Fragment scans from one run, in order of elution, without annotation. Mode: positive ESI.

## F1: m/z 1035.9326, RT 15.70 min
m/z: 1035.9326, 1032.9291, 1033.4524, 155.0705
I(rel): 100, 1, 1, 1

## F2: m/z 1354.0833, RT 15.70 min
m/z: 1035.9331, 1035.4312, 1036.4338, 1036.9355, 1037.4363
I(rel): 100, 96, 60, 26, 9

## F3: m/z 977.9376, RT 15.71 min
m/z: 659.2863, 977.9361, 660.2901, 155.0704, 661.2930
I(rel): 100, 85, 37, 7, 7

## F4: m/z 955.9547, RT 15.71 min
m/z: 637.3044, 638.3083, 581.2426, 639.3099, 582.2448
I(rel): 100, 37, 29, 9, 9

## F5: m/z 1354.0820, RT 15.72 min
m/z: 1035.9336, 1035.4316, 1036.4351, 1036.9357, 1037.4390
I(rel): 100, 97, 63, 25, 10

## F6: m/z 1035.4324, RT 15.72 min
m/z: 1035.4321, 1032.9304, 1032.4230, 453.1720, 155.0712
I(rel): 100, 1, 1, 1, 1

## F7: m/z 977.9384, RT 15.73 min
m/z: 659.2875, 977.9368, 660.2910, 155.0705, 661.2948
I(rel): 100, 91, 35, 10, 9

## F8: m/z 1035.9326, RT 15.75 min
m/z: 1035.9338, 1032.9269, 155.0702
I(rel): 100, 1, 1

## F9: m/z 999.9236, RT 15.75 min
m/z: 999.9233, 659.2860, 365.3029, 155.0709
I(rel): 100, 2, 1, 1

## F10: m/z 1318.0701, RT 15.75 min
m/z: 999.4218, 999.9229, 1000.4245, 1000.9272, 1001.4290
I(rel): 100, 88, 55, 23, 7

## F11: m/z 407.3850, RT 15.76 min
m/z: 407.3857, 351.3242, 295.2632, 352.3245, 197.1776, 250.1763
I(rel): 100, 30, 15, 6, 5, 4

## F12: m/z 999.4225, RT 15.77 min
m/z: 999.4198, 659.2853, 365.3019
I(rel): 100, 2, 2

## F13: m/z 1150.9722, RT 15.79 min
m/z: 1150.9729, 1148.4786, 155.0704, 1147.9768, 1148.9867, 539.2065
I(rel): 100, 1, 1, 1, 1, 1

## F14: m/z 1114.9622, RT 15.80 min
m/z: 1114.9619, 1112.4729, 155.0700, 1111.9626
I(rel): 100, 1, 1, 1

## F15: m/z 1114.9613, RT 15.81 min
m/z: 1114.9625, 155.0707, 1112.4761, 1111.9639, 1112.9801, 625.2490, 453.1735, 539.2091, 471.1868
I(rel): 100, 1, 1, 1, 1, 1, 1, 1, 1

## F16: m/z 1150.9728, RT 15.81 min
m/z: 1150.9733, 1148.4698, 155.0705, 1147.9760, 1147.4641, 1148.9945
I(rel): 100, 1, 1, 1, 1, 1

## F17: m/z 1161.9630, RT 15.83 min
m/z: 1161.9640, 1159.4504, 1159.9462, 1160.4443, 1125.9530, 1126.4563, 1158.9602, 1125.4532, 1158.4584, 989.3898, 1032.4067, 1126.9596, 475.1552, 989.8893, 1032.9084, 561.1887, 389.1207
I(rel): 100, 13, 13, 8, 6, 6, 6, 6, 3, 3, 3, 2, 2, 2, 2, 2, 1

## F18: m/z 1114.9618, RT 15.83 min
m/z: 1114.9620, 155.0699, 1112.4707, 1111.9636, 539.2104, 1112.9828, 625.2480, 453.1725, 471.1844, 557.2213
I(rel): 100, 1, 1, 1, 1, 1, 1, 1, 1, 1

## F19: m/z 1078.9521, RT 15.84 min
m/z: 1078.9520, 1075.9528, 1076.4570, 155.0710
I(rel): 100, 1, 1, 1

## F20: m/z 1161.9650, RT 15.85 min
m/z: 1161.9670, 1159.9496, 1159.4531, 1125.9559, 1160.4486, 1125.4513, 1126.4568, 1158.9592, 1158.4583, 1126.9589, 561.1906
I(rel): 100, 26, 22, 19, 17, 15, 14, 7, 6, 6, 3

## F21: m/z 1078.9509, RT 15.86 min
m/z: 1078.9507, 1076.4567, 1075.9520, 155.0707, 1076.9635, 1075.4417
I(rel): 100, 1, 1, 1, 1, 1

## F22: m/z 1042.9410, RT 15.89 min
m/z: 1042.9386, 1039.9270
I(rel): 100, 1

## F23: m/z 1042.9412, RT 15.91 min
m/z: 1042.9413, 1039.9459, 1040.4435, 155.0705
I(rel): 100, 2, 2, 1

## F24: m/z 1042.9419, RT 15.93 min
m/z: 1042.9409, 1039.9375, 155.0705
I(rel): 100, 1, 1

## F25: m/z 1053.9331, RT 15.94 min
m/z: 1053.9329, 155.0702, 1051.9299, 241.1074, 1051.4250, 327.1456, 69.0328
I(rel): 100, 16, 4, 4, 4, 3, 2

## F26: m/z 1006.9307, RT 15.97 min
m/z: 1006.9319, 467.1865, 553.2293, 639.2650, 155.0702, 571.2370, 453.1725, 381.1514, 471.1824, 653.2805, 485.1995, 481.2056, 567.2385, 399.1616, 557.2203, 725.3008, 69.0331, 367.1360, 385.1480
I(rel): 100, 3, 3, 3, 2, 2, 2, 2, 2, 2, 2, 2, 2, 2, 2, 1, 1, 1, 1

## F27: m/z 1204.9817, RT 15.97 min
m/z: 1204.9828, 1202.9767, 1202.4756, 1201.9781, 1201.4771, 1203.4807, 1168.9736, 1168.4717, 1169.4731
I(rel): 100, 11, 10, 7, 5, 5, 4, 4, 3

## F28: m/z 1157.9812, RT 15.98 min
m/z: 1157.9796, 1155.4918, 155.0703, 1154.9789, 1156.0056
I(rel): 100, 1, 1, 1, 1

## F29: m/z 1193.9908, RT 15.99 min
m/z: 1193.9911, 155.0703
I(rel): 100, 1

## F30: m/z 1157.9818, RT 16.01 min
m/z: 1157.9784, 155.0697, 1155.4780, 1154.9719, 1155.9982, 539.2105
I(rel): 100, 1, 1, 1, 1, 1

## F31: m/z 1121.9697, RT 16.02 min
m/z: 1121.9694, 1118.9626, 155.0705
I(rel): 100, 1, 1

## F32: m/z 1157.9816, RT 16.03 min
m/z: 1157.9794, 155.0701, 1155.4880, 1154.9885, 1155.9961, 453.1746
I(rel): 100, 1, 1, 1, 1, 1

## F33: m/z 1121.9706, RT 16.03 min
m/z: 1121.9690, 155.0690, 1118.9623, 1119.4780, 1119.9866
I(rel): 100, 1, 1, 1, 1

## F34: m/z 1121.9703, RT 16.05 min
m/z: 1121.9695, 155.0702, 1118.9719, 1119.4899, 1119.9911, 539.2094
I(rel): 100, 1, 1, 1, 1, 1

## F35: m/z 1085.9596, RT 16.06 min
m/z: 1085.9591, 155.0706
I(rel): 100, 1

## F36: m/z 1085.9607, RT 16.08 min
m/z: 1085.9576, 1082.9524, 1083.9757, 155.0690
I(rel): 100, 1, 1, 1

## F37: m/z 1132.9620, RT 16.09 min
m/z: 1132.9589, 1130.4535, 1130.9525, 1129.9558, 155.0707, 1129.4558, 1131.4496, 1003.9083, 241.1069, 327.1428, 1097.4508, 1089.4476
I(rel): 100, 9, 6, 5, 5, 4, 3, 3, 3, 2, 2, 2

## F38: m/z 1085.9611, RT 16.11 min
m/z: 1085.9590, 1083.4739, 1082.9608, 1083.9835, 155.0706
I(rel): 100, 1, 1, 1, 1

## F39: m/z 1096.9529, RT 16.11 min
m/z: 1096.9501, 155.0699, 1093.9459, 1094.4491, 1094.9546, 241.1069, 327.1433, 169.0855
I(rel): 100, 9, 5, 4, 3, 3, 2, 2

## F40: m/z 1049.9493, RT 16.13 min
m/z: 1049.9496, 1049.4471
I(rel): 100, 91

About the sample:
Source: Burkholderia cenocepacia
Mass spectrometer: impact II
Preparation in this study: Cultures extracted with ethyl acetate or C18 SPE; extracts analysed by UPLC-HRMS/MS on a Bruker impact II in positive mode.
Run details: method: positive mode, impact II; strain: K56-2; genotype: hmgA mutant (pyomelanin-producing); medium: synthetic CF sputum medium (SCFM2)
Study: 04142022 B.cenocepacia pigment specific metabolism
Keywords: Burkholderia cenocepacia, pyomelanin, biotransformation, methylthiolation, SCFM2
